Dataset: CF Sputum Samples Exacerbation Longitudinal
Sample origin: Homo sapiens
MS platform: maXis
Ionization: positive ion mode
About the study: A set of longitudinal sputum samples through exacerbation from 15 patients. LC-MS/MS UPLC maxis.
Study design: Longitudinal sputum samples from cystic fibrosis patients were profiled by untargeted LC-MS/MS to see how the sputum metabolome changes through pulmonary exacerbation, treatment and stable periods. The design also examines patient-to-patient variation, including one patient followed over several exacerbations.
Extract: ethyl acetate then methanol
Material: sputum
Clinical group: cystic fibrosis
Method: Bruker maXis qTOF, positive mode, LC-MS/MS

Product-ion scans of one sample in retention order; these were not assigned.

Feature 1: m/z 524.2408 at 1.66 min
136.076:1000, 249.160:889, 336.336:416
290.854:298, 337.396:267, 339.986:260
368.390:260, 230.093:256, 361.872:256
231.059:248

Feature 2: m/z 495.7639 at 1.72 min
127.087:1000, 418.729:780, 155.082:659
495.771:634, 467.250:600, 252.138:517
419.719:488, 425.342:395, 412.826:380
392.237:351

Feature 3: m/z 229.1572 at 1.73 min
200.948:1000, 176.982:883, 100.932:854
196.937:569, 146.913:518, 136.937:511
191.948:503, 143.930:482, 177.914:482
201.948:482

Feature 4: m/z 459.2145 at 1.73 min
127.086:1000, 365.869:797, 155.081:753
388.070:506, 359.879:494, 338.907:443
364.907:424, 367.854:424, 384.178:424
457.223:424

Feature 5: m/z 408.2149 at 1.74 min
264.902:1000, 370.890:879, 127.085:819
264.807:664, 331.899:655, 363.175:638
345.379:621, 314.134:604, 380.202:586
274.862:578

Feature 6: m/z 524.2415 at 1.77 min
136.078:1000, 250.158:485, 251.104:475
403.798:436, 397.869:396, 392.181:391
137.082:366, 249.166:356, 444.286:356
376.115:332

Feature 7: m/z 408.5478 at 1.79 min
155.081:1000, 127.087:925, 338.908:834
260.960:646, 307.901:631, 324.866:602
293.869:579, 337.883:564, 225.082:519
226.130:511

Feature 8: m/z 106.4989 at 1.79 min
98.010:1000, 72.445:222

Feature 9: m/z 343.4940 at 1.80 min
254.158:1000, 314.776:611, 320.908:540
258.913:511, 275.794:511, 240.948:503
244.112:489, 323.873:489, 299.907:482
247.989:475

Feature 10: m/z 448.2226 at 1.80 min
244.132:1000, 389.852:714, 318.168:594
412.341:571, 323.200:564, 380.192:556
340.852:549, 363.215:542, 364.143:542
390.898:534

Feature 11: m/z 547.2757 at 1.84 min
241.090:1000, 242.148:690, 219.153:644
329.161:636, 371.195:550, 442.484:512
473.854:504, 459.183:488, 258.987:481
453.829:481

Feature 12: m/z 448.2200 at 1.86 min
155.084:1000, 388.897:776, 245.130:768
244.131:688, 350.897:608, 281.929:552
347.699:528, 382.896:528, 373.345:504
128.003:496

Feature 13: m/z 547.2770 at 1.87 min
173.129:1000, 329.140:635, 446.907:587
462.961:587, 201.128:548, 431.368:548
202.132:540, 241.085:540, 425.330:540
349.066:532

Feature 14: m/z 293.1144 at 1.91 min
134.943:1000, 142.986:761, 233.967:707
239.942:697, 271.907:651, 279.921:651
162.975:642, 221.161:642, 189.008:624
252.071:615

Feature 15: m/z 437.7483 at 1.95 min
155.081:1000, 127.088:612, 375.845:577
380.241:571, 303.374:535, 331.214:506
245.130:482, 389.345:471, 354.838:465
337.881:447

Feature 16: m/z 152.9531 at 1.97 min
134.943:1000, 152.955:961, 116.932:728
136.100:311, 97.959:306, 107.067:248
134.009:243, 135.101:238, 118.931:233
135.940:223

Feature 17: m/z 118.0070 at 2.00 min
97.992:1000, 110.944:521

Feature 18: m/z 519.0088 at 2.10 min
451.501:1000, 425.840:521, 297.898:466
372.872:442, 411.836:442, 347.728:423
480.470:417, 424.981:405, 439.178:405
398.807:399

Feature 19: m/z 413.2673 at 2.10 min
370.884:1000, 350.869:513, 310.920:428
334.869:415, 317.788:411, 332.849:397
368.890:357, 134.937:348, 196.920:348
369.391:326

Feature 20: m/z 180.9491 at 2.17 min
134.944:1000, 140.965:718, 152.955:513
115.967:506, 142.986:474, 116.933:461
98.960:417, 169.949:404, 97.973:397
120.984:397

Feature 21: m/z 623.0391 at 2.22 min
623.039:1000, 540.009:983, 421.893:395
590.489:395, 478.003:373, 466.474:368
382.281:363, 509.581:357, 402.001:352
450.866:341

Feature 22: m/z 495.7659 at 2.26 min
127.088:1000, 419.216:973, 155.084:937
362.879:712, 364.872:631, 418.728:631
448.811:613, 454.830:595, 418.336:577
444.386:567

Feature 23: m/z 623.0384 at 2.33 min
623.043:1000, 540.012:533, 452.766:319
480.828:246, 471.029:221, 540.996:210
491.840:206, 577.255:206, 380.882:203
326.134:199

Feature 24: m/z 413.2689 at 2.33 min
352.874:1000, 368.879:770, 370.883:646
302.893:503, 230.921:472, 317.913:472
371.667:472, 355.355:460, 306.819:441
325.354:428

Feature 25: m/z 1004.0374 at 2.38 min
944.002:1000, 857.674:252, 945.003:234
107.968:228, 838.635:210, 946.013:179
835.658:173, 213.161:158, 817.104:155
822.620:137

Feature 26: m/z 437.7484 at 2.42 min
155.084:1000, 127.088:931, 244.134:372
380.232:354, 312.189:335, 283.177:319
156.085:237, 360.709:201, 129.104:170
376.868:149

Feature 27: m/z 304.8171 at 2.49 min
263.909:1000, 230.935:876, 269.922:876
260.917:781, 127.089:708, 245.890:701
211.079:591, 264.905:591, 130.056:562
221.084:562

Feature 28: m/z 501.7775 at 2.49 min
155.084:1000, 468.699:748, 412.653:738
449.827:708, 454.782:708, 252.131:699
431.724:699, 424.734:670, 448.728:641
498.967:631

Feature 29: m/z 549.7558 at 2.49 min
472.716:1000, 473.208:710, 155.081:638
441.149:540, 395.950:526, 434.827:526
456.738:513, 338.897:487, 518.996:467
495.833:454

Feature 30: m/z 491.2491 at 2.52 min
296.906:1000, 224.122:944, 387.815:921
378.868:899, 344.847:865, 359.838:854
367.889:854, 470.213:843, 240.123:820
483.244:820
